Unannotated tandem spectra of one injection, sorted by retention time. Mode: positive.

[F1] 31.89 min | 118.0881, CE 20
72.0805   100

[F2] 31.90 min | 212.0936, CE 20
212.0948   100

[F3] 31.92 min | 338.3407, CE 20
90.0545   100,
338.3411   100

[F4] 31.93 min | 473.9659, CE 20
464.9569   100

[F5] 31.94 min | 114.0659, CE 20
70.0648   59,
114.0652   100

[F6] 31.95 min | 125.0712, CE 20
125.0687   100

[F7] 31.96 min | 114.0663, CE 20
70.0651   85,
114.0660   100

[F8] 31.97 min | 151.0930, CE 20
119.0472   100

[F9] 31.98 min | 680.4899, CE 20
607.3906   13,
608.3896   13,
663.4526   100,
664.4579   54,
665.4586   15

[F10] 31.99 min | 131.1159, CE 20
86.0961   100

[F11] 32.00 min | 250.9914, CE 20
196.9632   55,
223.9743   100,
241.9847   87

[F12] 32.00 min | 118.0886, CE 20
72.0806   100

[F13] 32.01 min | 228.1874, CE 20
81.0694   51,
83.0866   47,
95.0850   100,
109.1005   48

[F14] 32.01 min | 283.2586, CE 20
282.0979   100

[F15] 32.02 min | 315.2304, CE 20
91.0532   100,
279.2318   31

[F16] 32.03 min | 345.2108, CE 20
161.0582   100

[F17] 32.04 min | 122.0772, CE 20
122.0956   100

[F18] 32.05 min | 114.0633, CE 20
70.0645   95,
114.0652   100

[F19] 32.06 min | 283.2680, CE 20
73.0277   100

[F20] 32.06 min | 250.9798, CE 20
196.9634   74,
223.9742   100,
241.9846   98

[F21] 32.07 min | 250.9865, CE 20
196.9628   53,
223.9743   96,
241.9862   100,
250.9866   44

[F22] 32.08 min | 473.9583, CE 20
464.9515   62,
473.9565   100

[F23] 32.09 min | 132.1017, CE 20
86.0961   100

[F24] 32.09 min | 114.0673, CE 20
70.0646   65,
114.0651   100

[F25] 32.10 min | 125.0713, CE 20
125.0702   100

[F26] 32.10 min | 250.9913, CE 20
196.9636   60,
223.9742   100,
241.9855   80

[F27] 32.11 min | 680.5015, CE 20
607.3941   18,
663.4510   100,
664.4561   44,
665.4678   15

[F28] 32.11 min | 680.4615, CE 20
607.3895   20,
608.3931   9,
663.4521   100,
664.4545   39,
665.4558   11

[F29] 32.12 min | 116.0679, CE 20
70.0640   47,
72.0801   100

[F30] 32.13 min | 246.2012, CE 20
246.2053   100

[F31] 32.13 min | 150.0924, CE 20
150.0895   100

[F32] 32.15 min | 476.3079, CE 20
473.9587   100

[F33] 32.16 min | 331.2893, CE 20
91.0538   100

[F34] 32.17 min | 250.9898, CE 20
196.9637   50,
223.9748   91,
241.9856   100,
250.9859   42

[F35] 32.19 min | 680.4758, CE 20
607.3904   32,
663.4532   100,
664.4593   47,
665.4634   17

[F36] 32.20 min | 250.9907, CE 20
196.9640   47,
223.9749   100,
241.9866   76

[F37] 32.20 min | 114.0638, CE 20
70.0650   79,
114.0655   100

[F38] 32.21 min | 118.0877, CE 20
72.0805   100

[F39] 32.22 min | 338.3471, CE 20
90.0543   100

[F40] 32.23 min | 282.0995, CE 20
282.1008   100

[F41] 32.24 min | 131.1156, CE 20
86.0965   100,
131.1162   21

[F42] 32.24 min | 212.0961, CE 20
212.0934   100

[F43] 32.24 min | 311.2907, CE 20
91.0537   100,
149.0200   24,
297.2763   27

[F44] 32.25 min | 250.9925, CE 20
196.9639   64,
223.9737   100,
241.9857   95

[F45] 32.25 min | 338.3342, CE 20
90.0546   57,
338.3391   100

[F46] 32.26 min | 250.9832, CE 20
196.9633   48,
223.9748   98,
241.9857   100,
250.9854   50

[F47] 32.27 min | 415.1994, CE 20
119.0842   100

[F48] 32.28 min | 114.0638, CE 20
70.0649   71,
114.0656   100

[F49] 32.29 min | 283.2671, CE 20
264.9993   100

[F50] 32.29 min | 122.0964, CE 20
122.0952   100

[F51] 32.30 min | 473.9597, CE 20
464.9554   95,
473.9572   100

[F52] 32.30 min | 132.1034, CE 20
86.0964   100

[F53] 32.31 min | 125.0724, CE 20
125.0694   100

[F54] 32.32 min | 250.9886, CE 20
196.9643   65,
223.9749   100,
241.9859   91,
250.9860   40

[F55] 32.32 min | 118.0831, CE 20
72.0805   100

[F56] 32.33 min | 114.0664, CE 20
70.0641   100,
114.0648   90

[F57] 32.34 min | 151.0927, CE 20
95.0595   100

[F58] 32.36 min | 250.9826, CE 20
196.9640   49,
223.9747   100,
241.9865   66,
250.9865   39

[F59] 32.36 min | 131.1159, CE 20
86.0960   100

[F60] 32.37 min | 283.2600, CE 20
73.0282   100

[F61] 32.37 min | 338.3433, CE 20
90.0548   100

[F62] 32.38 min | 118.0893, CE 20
72.0807   100

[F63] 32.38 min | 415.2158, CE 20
119.0847   100

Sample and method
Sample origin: Homo sapiens
Acquired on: Bruker Impact II QqTOF
Material: serum
Clinical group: compensated NAFLD-related cirrhosis
Method: HILIC; SeQuant ZIC-pHILIC Column; Bruker Impact II QqTOF
Run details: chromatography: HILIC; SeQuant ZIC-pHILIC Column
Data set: Cirrhosis-related metabolomics study
